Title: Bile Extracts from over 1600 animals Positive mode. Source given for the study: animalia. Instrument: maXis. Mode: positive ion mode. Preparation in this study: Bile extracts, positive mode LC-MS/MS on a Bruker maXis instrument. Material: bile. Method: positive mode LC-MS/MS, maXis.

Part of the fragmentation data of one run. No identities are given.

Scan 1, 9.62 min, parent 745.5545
745.546 999
743.526 147
742.438 39
674.631 102
673.616 132
358.193 35
336.927 52
270.981 77
233.916 58
233.228 35
226.953 114
216.934 42
200.953 239
173.155 49
158.962 85
135.007 71
120.971 35

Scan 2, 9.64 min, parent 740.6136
737.567 58
737.495 66
674.628 161
673.631 665
673.453 49
672.625 999
672.413 42
613.490 46
601.453 38
571.429 35
466.244 32
461.300 35
331.888 41
301.161 33
283.266 58
273.119 31
226.956 92
216.924 52
200.953 202
142.946 46
135.003 46
132.928 35

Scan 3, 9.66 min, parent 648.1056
646.519 95
646.470 66
645.519 89
645.476 43
644.496 34
633.640 51
632.632 74
632.580 58
614.605 43
614.490 41
578.275 57
578.233 55
577.287 126
282.276 214
282.236 36
265.266 84
264.269 999
264.189 43
252.859 31
252.270 75
226.951 68
158.970 59

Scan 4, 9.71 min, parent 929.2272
929.229 999
926.801 42
926.750 29
925.780 45
431.098 29
373.082 33
360.040 38
360.011 35
356.074 56
356.002 27
355.072 102
352.895 33
303.015 35
300.064 33
299.062 34
285.005 29
226.952 80
223.060 45
216.921 37
206.900 29
158.965 70
142.940 25

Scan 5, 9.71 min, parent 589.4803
589.483 999
587.504 90
587.460 71
405.947 27
388.213 25
335.253 85
334.237 103
334.198 42
333.239 695
333.166 29
331.223 42
331.189 31
319.221 32
305.192 66
250.955 29
226.950 33
216.923 50
158.961 43
142.938 30
135.084 24
135.007 38

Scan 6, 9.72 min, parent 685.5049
683.526 999
683.445 364
683.350 60
682.500 96
620.446 47
617.509 49
615.476 95
412.861 46
402.242 129
401.227 438
343.202 42
336.251 42
243.941 46
226.949 110
218.904 73
216.929 126
199.055 46
164.925 49
158.974 65
142.924 47
135.086 41

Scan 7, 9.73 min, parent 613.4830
613.481 999
611.466 49
420.002 33
417.043 33
416.032 27
374.091 26
357.065 65
356.069 73
355.071 117
333.241 77
301.055 38
300.059 40
299.059 87
285.012 93
268.975 25
241.087 33
240.099 39
239.098 185
225.041 30
216.918 41
167.057 54
167.034 26

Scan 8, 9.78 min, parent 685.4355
685.436 999
683.524 9

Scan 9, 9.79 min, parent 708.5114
705.465 85
665.466 173
664.453 285
663.456 408
663.349 96
610.386 67
609.386 73
608.391 221
607.381 597
607.308 160
577.247 89
553.329 73
552.332 382
551.330 999
496.278 332
496.243 182
495.263 821
440.213 81
439.199 232
383.148 78
226.951 100
200.953 73

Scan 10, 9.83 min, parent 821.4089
817.571 44
688.453 32
687.432 149
686.434 461
686.334 45
685.435 999
685.272 47
352.892 32
226.955 61
216.911 32
164.926 35
158.159 30

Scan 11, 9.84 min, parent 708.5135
705.502 112
665.471 94
664.472 162
664.429 185
663.456 333
608.393 374
608.346 254
607.388 719
553.329 135
552.329 215
552.282 96
551.330 999
496.269 395
496.180 86
495.264 712
439.198 220
259.109 84
226.951 137
200.952 163
166.923 82
158.966 88
142.945 80

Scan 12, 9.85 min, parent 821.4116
819.579 39
818.526 37
817.609 47
817.567 37
703.435 38
687.438 99
686.443 438
686.331 45
685.437 999
685.312 103
326.218 30
260.962 39
226.945 133
216.921 123
211.002 31
176.072 31
163.068 47
153.145 34
142.943 49

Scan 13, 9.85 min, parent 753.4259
687.367 105
686.443 501
686.396 175
686.305 109
685.434 999
685.330 176
683.569 103
617.518 73
552.313 67
524.806 61
439.301 83
420.889 98
342.971 63
334.246 57
320.859 71
270.977 77
256.966 64
226.953 274
218.918 85
216.919 71
200.960 79
200.890 62

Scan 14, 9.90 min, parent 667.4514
665.495 113
665.442 97
664.553 99
664.476 126
629.516 70
608.379 129
598.477 66
597.421 78
553.309 118
552.318 73
496.274 111
496.209 65
495.263 118
430.906 59
294.936 201
245.943 58
244.979 80
227.966 57
226.952 999
200.945 171
158.964 153
135.003 90

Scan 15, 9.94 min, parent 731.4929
729.696 67
729.537 268
729.434 63
727.496 67
688.446 218
688.365 70
687.435 999
687.321 101
686.433 522
685.444 61
417.142 70
252.974 57
226.952 444
216.915 66
203.037 56
200.953 154
199.149 55
184.891 54
184.081 101
158.964 122
120.971 63
109.095 80

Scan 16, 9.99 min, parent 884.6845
884.675 999
824.650 65
818.477 79
817.503 210
816.513 381
815.518 592
815.417 76
814.497 60
685.426 121
661.802 63
547.002 61
477.954 65
409.084 63
406.951 79
362.922 80
270.984 112
270.966 83
236.998 62
226.949 320
216.923 99
200.953 131
158.968 238

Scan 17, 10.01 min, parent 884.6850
884.681 999
818.490 45
817.540 121
817.501 95
816.513 283
816.379 50
815.515 769
815.346 44
815.268 57
814.483 50
813.498 45
611.426 44
420.875 47
362.933 45
270.968 145
226.952 119
226.930 87
218.923 51
216.923 51
200.951 108
158.967 76
134.979 77

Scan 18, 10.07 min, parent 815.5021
815.510 999
813.495 214
813.382 55
745.679 50
609.215 47
404.907 66
404.869 53
369.080 52
340.036 48
336.935 105
272.979 50
270.973 111
270.939 48
270.918 52
226.949 228
216.920 65
200.958 219
184.076 50
142.929 78

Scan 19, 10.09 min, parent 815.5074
815.505 999
813.774 39
813.622 50
813.549 52
813.498 61
739.540 37
685.584 38
433.255 90
433.218 35
430.896 40
385.303 51
336.906 53
309.185 37
270.976 105
226.956 50
226.929 55
216.920 154
200.959 94
184.079 48
154.146 42
151.041 36
142.937 118

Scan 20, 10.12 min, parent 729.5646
729.560 875
727.525 72
727.465 47
727.423 49
726.462 69
704.402 39
687.444 173
687.397 67
686.440 407
686.353 98
686.281 33
685.437 999
685.309 95
685.061 34
591.415 48
527.444 34
445.300 35
320.865 35
226.958 73
158.963 71

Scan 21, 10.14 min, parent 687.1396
687.141 36
685.539 631
685.439 999
685.262 37
684.537 32

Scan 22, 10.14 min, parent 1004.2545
1004.258 999
801.496 37
498.895 34
375.076 37
374.085 38
372.078 35
371.092 43
362.925 51
360.025 33
360.001 29
359.007 30
357.054 48
356.069 38
355.072 45
336.931 31
299.059 36
298.077 25
294.945 27
284.896 38
226.955 187
223.064 25
216.929 25

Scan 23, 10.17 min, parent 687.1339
685.541 904
685.434 999
685.261 50
617.504 39
617.468 32
226.953 50

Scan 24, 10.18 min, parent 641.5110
641.503 999
639.489 114
639.401 47
577.280 140
571.218 48
437.186 55
299.065 44
276.127 45
265.272 48
247.021 45
226.938 59
225.108 67
200.940 65
176.073 50
158.965 75

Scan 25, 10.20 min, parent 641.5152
641.510 999
639.454 60
639.396 72
577.277 75
575.280 28
439.264 26
429.256 40
300.123 26
289.210 26
243.935 26
236.015 32
216.912 38
200.959 113
169.052 27

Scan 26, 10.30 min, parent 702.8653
700.564 97
699.526 60
577.278 34
430.889 40
362.916 136
294.935 115
227.955 78
226.953 999
226.867 34
200.957 46
186.125 33
159.964 38
158.968 296
158.945 53
156.992 30

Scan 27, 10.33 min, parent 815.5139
815.506 999
813.632 71
813.568 59
813.455 65
749.549 52
749.209 73
748.685 96
541.417 50
474.948 49
449.252 69
447.221 116
410.831 57
336.926 68
270.968 123
264.269 71
232.893 49
226.955 242
200.957 123
184.072 62
175.135 69
158.968 173
142.938 97

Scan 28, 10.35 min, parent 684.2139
682.537 349
618.509 396
475.003 504
429.095 763
361.030 429
360.033 452
359.026 452
355.068 528
319.110 429
299.057 420
294.925 344
284.910 358
274.871 400
243.941 448
241.070 481
226.948 556
225.032 542
216.925 589
200.959 424
167.059 999
158.970 434
142.941 344

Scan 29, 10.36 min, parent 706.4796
706.486 160
704.631 292
704.548 208
703.958 56
703.529 121
703.480 89
577.273 70
567.425 56
528.180 59
505.320 73
450.291 53
430.890 70
362.926 104
336.926 67
320.222 76
309.136 58
294.939 173
227.953 70
226.956 999
220.111 57
200.953 181
158.963 199

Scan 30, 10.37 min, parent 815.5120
815.503 999
813.633 71
749.662 58
678.607 58
634.605 80
616.567 52
449.263 62
431.010 53
406.941 77
404.921 75
378.936 52
336.863 53
279.289 78
270.980 207
264.266 56
226.954 180
200.954 209
184.076 106
158.954 61
147.998 64
142.938 122
140.980 71

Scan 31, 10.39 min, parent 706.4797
704.619 317
704.557 98
704.498 49
703.568 55
564.373 47
515.880 50
437.187 58
430.876 47
369.035 58
362.917 72
336.913 92
306.154 53
298.012 57
295.986 61
294.946 95
228.953 125
227.945 70
227.890 63
226.952 999
215.050 54
158.962 136
99.058 47

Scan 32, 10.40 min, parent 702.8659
700.543 43
699.586 44
699.543 35
430.904 41
362.929 113
298.030 44
294.938 71
227.958 36
226.952 999
158.967 356

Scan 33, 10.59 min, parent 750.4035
748.658 55
747.598 40
713.390 47
712.378 148
711.384 585
710.382 542
710.269 52
709.382 999
686.663 46
616.578 60
615.279 57
340.050 45
298.970 42
276.919 60
276.132 40
270.962 46
226.954 193
216.920 77
164.914 89
158.968 68
135.009 107

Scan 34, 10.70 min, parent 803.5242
801.610 52
801.513 52
801.459 66
745.491 92
745.447 54
668.578 44
622.500 53
498.858 49
430.908 88
362.925 157
300.891 45
270.978 70
260.949 49
247.013 47
226.950 999
200.942 73
164.920 47
158.958 226
146.950 50

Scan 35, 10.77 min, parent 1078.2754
1078.277 999
805.589 39
498.903 51
432.080 44
431.069 43
430.910 101
430.105 58
375.087 81
372.106 143
371.105 49
362.927 43
359.028 93
358.984 42
357.064 65
356.066 101
355.070 130
301.069 44
299.060 42
294.933 88
286.005 65
226.955 343
168.064 39

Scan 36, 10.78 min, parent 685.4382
685.435 999
683.595 56
548.283 49
381.029 41
318.220 60
317.250 52
317.212 134
282.281 51
276.949 40
226.952 42
217.189 42
216.920 111
179.098 62
164.922 43
158.960 40
142.932 45
107.968 83

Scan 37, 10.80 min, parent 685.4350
685.436 999
683.618 66
619.522 93
619.473 58
403.261 53
393.294 51
318.193 69
317.208 148
207.147 49
164.924 60
158.960 96

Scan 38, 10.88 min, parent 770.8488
430.911 96
403.193 33
362.926 131
294.941 68
227.944 35
226.951 999
158.962 170

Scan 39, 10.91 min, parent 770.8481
430.917 43
362.926 127
294.940 115
226.952 999
158.964 141

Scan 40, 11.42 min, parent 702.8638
362.925 101
336.179 31
335.166 68
294.938 84
228.955 36
227.954 46
226.951 999
226.906 33
158.964 268

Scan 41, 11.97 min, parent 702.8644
700.672 57
700.620 41
362.929 97
298.028 32
294.937 100
226.950 999
158.966 299

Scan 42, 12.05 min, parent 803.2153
801.614 189
800.668 62
745.479 158
634.918 54
621.483 64
599.505 76
498.891 60
433.253 174
430.908 121
430.875 75
429.257 55
392.886 84
379.926 53
362.925 331
311.011 71
294.932 98
268.950 56
266.977 52
256.966 82
226.951 999
164.981 52
158.968 204

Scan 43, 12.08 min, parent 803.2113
801.610 119
801.401 44
746.461 50
745.505 49
745.464 80
621.469 87
599.500 45
498.910 89
498.876 48
454.945 44
433.262 70
433.225 43
430.906 166
428.913 42
362.922 252
328.944 59
294.939 198
270.974 120
227.953 44
226.952 999
158.966 149
146.985 177

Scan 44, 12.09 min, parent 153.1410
153.143 999
136.105 44
125.109 190
111.099 58
107.075 58
96.087 51

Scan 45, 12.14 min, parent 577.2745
577.271 999
575.270 115
575.227 40
457.295 26
252.881 28
243.931 35
239.032 24
218.917 55
198.965 23
191.012 23
160.951 25
143.942 24
142.940 198
132.988 24

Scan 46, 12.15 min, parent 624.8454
623.016 90
622.025 999
621.912 83
621.835 34
558.025 80
557.979 33
541.000 33
540.009 122
539.944 53
495.985 30
477.993 133
475.994 47
415.976 33
413.953 35
393.957 47
353.957 41
331.956 46
226.953 206
216.928 74
200.953 166
158.967 142

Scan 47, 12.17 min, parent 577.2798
577.279 999
575.260 75
457.321 14
221.922 19
160.951 18
142.941 238

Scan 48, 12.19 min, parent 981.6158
981.617 999
979.618 157
978.620 63
845.495 113
844.571 95
844.486 75
843.526 166
842.528 105
841.535 62
781.245 73
780.561 85
713.247 115
577.281 210
577.220 96
472.909 66
430.901 122
420.894 85
404.903 63
362.934 105
294.946 90
226.951 748
200.949 84

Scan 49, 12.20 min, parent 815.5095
815.504 562
813.520 59
813.480 48
629.559 46
615.271 42
514.873 57
430.904 41
404.907 68
362.928 60
336.930 168
294.930 41
276.956 39
226.953 350
209.005 38
207.996 227
200.954 378
200.919 42
185.071 75
184.075 999
158.969 88
158.942 48
142.941 89

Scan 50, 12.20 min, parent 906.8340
843.544 34
566.893 73
498.897 124
430.913 338
362.926 327
294.943 153
226.951 999
216.925 32
158.966 155

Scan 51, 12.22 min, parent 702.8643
430.913 164
362.926 245
294.937 81
227.955 32
226.952 999
158.967 119

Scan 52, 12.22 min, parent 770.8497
430.914 109
362.923 177
294.935 70
227.954 51
226.952 999
158.965 153

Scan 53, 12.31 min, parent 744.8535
666.663 51
404.924 93
404.900 88
378.944 63
336.925 254
330.813 47
226.943 288
201.958 45
200.953 999
185.069 62
184.074 407
158.970 48
148.009 47
120.972 55

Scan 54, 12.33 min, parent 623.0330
623.032 841
558.014 368
541.003 102
540.005 999
477.985 335
475.992 176
457.971 62
455.985 183
416.953 66
415.962 143
413.968 179
395.952 65
393.968 139
373.957 67
352.943 79
333.947 81
331.949 87
329.948 72
311.946 67
289.935 97
280.890 81
269.938 61

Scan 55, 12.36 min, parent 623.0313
623.032 996
559.012 62
558.016 370
540.994 128
540.006 999
477.995 430
475.994 271
457.986 98
455.985 262
416.963 54
415.966 131
413.973 181
393.970 343
353.961 59
351.957 58
333.961 63
331.952 183
329.958 78
291.935 86
289.943 110
269.935 73
204.976 56

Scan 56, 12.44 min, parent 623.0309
623.034 935
559.025 59
558.018 339
541.014 158
540.006 999
478.988 46
477.987 395
475.988 254
457.988 56
455.979 189
415.972 161
413.981 133
411.982 47
393.969 202
373.962 55
353.946 49
351.958 91
331.951 139
290.932 46
289.940 84
269.935 54
125.993 51

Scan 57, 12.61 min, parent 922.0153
922.015 836
799.484 57
727.695 72
644.029 85
643.995 65
638.837 52
622.031 94
622.002 71
302.139 184
301.143 999
299.129 71
282.869 56

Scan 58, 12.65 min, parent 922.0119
922.003 460
835.886 50
695.634 51
671.083 57
644.001 163
622.028 103
303.133 51
302.151 110
301.140 999
301.107 162
301.073 97
287.924 50
106.036 52

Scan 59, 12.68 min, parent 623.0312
623.031 885
558.016 406
541.008 136
540.007 999
478.987 49
477.990 416
475.992 243
457.981 71
455.988 267
415.972 154
413.974 139
393.972 289
353.959 43
351.955 64
333.948 62
331.953 127
291.936 58
289.937 85
287.948 51
269.938 43
245.936 46
125.994 43

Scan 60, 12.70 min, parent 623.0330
623.033 880
559.027 43
558.016 341
541.010 131
540.006 999
477.989 446
475.992 216
457.979 63
455.989 199
415.968 130
413.977 140
395.966 56
393.971 274
353.958 60
351.959 89
333.950 43
331.952 133
329.957 45
289.946 100
287.948 51
274.937 47
125.996 62

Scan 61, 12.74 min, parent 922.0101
922.023 471
832.763 40
644.991 55
622.037 52
515.138 37
510.364 45
302.136 95
301.141 999
301.084 45
226.952 40
191.048 54

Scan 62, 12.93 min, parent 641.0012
602.020 999
582.029 542
518.813 506
374.977 478
254.845 478

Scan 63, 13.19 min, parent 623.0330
623.031 926
558.017 335
541.011 114
540.004 999
478.989 41
477.988 371
475.994 234
457.986 51
455.986 216
415.973 134
413.976 144
395.965 48
393.969 239
373.961 46
351.960 89
331.955 136
309.952 43
290.925 56
289.943 64
287.945 42
269.935 46
125.996 43
